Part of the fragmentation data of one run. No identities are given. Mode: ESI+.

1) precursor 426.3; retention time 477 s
> 80.1  5
> 116.1  13
> 188.2  8
> 226.2  5
> 230.2  20
> 286.2  13
> 318.2  28
> 376.3  10
> 408.3  15
> 426.3  100

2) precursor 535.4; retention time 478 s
> 126.2  56
> 230.2  5
> 392.3  3
> 410.3  100
> 423.3  5
> 535.4  41

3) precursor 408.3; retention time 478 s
> 116.1  4
> 175.1  11
> 211.1  3
> 224.1  4
> 238.1  11
> 246.2  3
> 252.1  5
> 266.2  3
> 278.2  3
> 348.2  20
> 364.3  9
> 376.3  4
> 390.2  11
> 408.3  100

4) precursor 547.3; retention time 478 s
> 93.2  4
> 109.2  6
> 126.2  5
> 138.2  6
> 156.1  21
> 168.1  3
> 196.2  21
> 210.2  13
> 415.3  71
> 528.3  17
> 547.3  100

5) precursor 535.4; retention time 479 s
> 126.2  66
> 230.2  3
> 410.3  100
> 422.3  8
> 535.4  41

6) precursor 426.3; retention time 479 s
> 80.1  9
> 116.1  11
> 174.1  6
> 188.2  12
> 206.2  5
> 226.2  8
> 244.2  24
> 246.2  20
> 318.2  24
> 408.3  16
> 426.3  100

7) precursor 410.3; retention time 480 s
> 116.1  5
> 200.2  10
> 228.2  48
> 230.2  8
> 242.2  6
> 260.2  21
> 270.2  27
> 286.2  7
> 302.2  100
> 336.2  5
> 361.2  8
> 378.3  55
> 408.3  23
> 410.3  57

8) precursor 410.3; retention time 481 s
> 200.2  9
> 228.2  43
> 229.2  8
> 230.2  8
> 260.2  20
> 270.2  26
> 286.2  7
> 302.2  100
> 303.2  20
> 336.2  5
> 361.2  8
> 378.3  59
> 379.3  15
> 410.3  58

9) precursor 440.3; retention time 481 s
> 80.1  4
> 186.1  5
> 226.2  14
> 228.2  10
> 230.2  6
> 258.2  14
> 260.2  15
> 268.2  6
> 300.2  20
> 332.2  26
> 334.2  7
> 376.3  29
> 408.3  16
> 440.3  100

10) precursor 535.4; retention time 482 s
> 126.2  67
> 230.2  4
> 410.3  100
> 535.4  43

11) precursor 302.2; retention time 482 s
> 80.1  2
> 105.1  2
> 120.2  2
> 158.2  2
> 174.1  5
> 200.2  16
> 202.2  2
> 216.1  4
> 228.2  12
> 240.3  6
> 242.2  4
> 260.2  10
> 273.2  8
> 302.2  100

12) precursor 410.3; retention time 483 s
> 200.2  9
> 228.2  42
> 229.2  8
> 230.2  8
> 260.2  19
> 270.2  25
> 271.2  5
> 286.2  6
> 302.2  100
> 303.2  19
> 361.2  8
> 378.3  63
> 379.3  15
> 410.3  61

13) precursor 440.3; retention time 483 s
> 80.1  4
> 186.1  4
> 198.2  7
> 226.2  15
> 228.2  9
> 230.2  5
> 260.2  15
> 268.2  8
> 300.2  20
> 332.2  29
> 334.2  8
> 376.3  32
> 408.3  15
> 440.3  100

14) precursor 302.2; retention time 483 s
> 80.1  2
> 105.1  2
> 120.2  2
> 134.2  1
> 174.1  3
> 200.2  13
> 216.1  4
> 228.2  10
> 232.2  3
> 242.2  3
> 260.2  11
> 270.2  6
> 273.2  7
> 302.2  100

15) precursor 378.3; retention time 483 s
> 228.2  45
> 242.2  4
> 270.2  18
> 286.2  7
> 361.2  11
> 378.3  100

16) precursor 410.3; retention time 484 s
> 200.2  9
> 228.2  41
> 229.2  8
> 230.2  8
> 260.2  19
> 270.2  25
> 271.2  5
> 286.2  6
> 302.2  100
> 303.2  19
> 361.2  8
> 378.3  62
> 379.3  15
> 410.3  61

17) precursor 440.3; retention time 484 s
> 80.1  4
> 95.2  4
> 116.1  4
> 147.1  3
> 186.1  4
> 226.2  17
> 230.2  6
> 258.2  10
> 260.2  16
> 300.2  19
> 332.2  27
> 376.3  33
> 408.3  16
> 440.3  100

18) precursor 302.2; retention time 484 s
> 80.1  2
> 130.1  2
> 186.1  4
> 200.2  15
> 228.2  11
> 232.2  4
> 260.2  11
> 270.2  8
> 302.2  100

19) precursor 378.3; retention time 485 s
> 126.1  5
> 209.2  18
> 218.2  8
> 228.2  16
> 270.2  7
> 275.2  11
> 292.2  16
> 302.2  13
> 361.2  5
> 376.3  100

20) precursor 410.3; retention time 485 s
> 200.2  8
> 228.2  42
> 229.2  8
> 230.2  7
> 260.2  19
> 270.2  25
> 286.2  6
> 302.2  100
> 303.2  19
> 361.2  8
> 378.3  60
> 379.3  15
> 408.3  5
> 410.3  60

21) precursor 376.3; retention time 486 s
> 125.1  4
> 209.2  14
> 218.2  7
> 275.2  8
> 292.2  16
> 302.2  13
> 358.3  1
> 376.3  100

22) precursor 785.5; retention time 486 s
> 230.2  6
> 270.2  10
> 302.2  71
> 361.2  4
> 378.3  45
> 408.3  6
> 410.3  100

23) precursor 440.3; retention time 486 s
> 226.2  19
> 230.2  6
> 258.2  10
> 260.2  17
> 332.2  33
> 376.3  32
> 408.3  12
> 440.3  100

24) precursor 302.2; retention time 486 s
> 174.1  4
> 200.2  15
> 228.2  11
> 270.2  11
> 302.2  100

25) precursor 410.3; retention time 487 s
> 200.2  9
> 228.2  46
> 230.2  8
> 242.2  5
> 260.2  20
> 270.2  26
> 286.2  7
> 302.2  100
> 303.2  18
> 336.2  4
> 361.2  8
> 378.3  57
> 408.3  8
> 410.3  55

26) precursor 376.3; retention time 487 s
> 125.1  3
> 191.2  1
> 209.2  12
> 210.2  2
> 218.2  7
> 275.2  7
> 292.2  14
> 302.2  12
> 358.3  1
> 376.3  100
> 376.5  1

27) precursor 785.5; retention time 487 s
> 230.2  7
> 270.2  10
> 302.2  72
> 361.2  4
> 378.3  44
> 408.3  11
> 410.3  100

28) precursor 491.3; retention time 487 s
> 116.1  71
> 209.2  3
> 302.2  9
> 376.3  100
> 491.3  24

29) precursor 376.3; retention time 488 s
> 126.1  3
> 191.2  2
> 209.2  14
> 210.2  2
> 218.2  7
> 275.2  9
> 292.2  17
> 302.2  15
> 343.2  1
> 358.3  1
> 376.3  100
> 376.5  1

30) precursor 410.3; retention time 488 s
> 175.1  4
> 200.2  9
> 228.2  46
> 232.2  3
> 242.2  5
> 260.2  19
> 270.2  26
> 286.2  7
> 302.2  100
> 336.2  5
> 361.2  9
> 378.3  58
> 408.3  17
> 410.3  56

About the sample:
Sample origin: Streptomyces sp.
Material: culture supernatant and cell pellet extract
Method: positive mode LC-MS/MS
Medium: SM10
Time: 12 days
Strain: SCSIO 001680 (strain 63)
Data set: Streptomyces sp. SCSIO 001680 associated with nudibranch
Keywords: streptomyces metablom
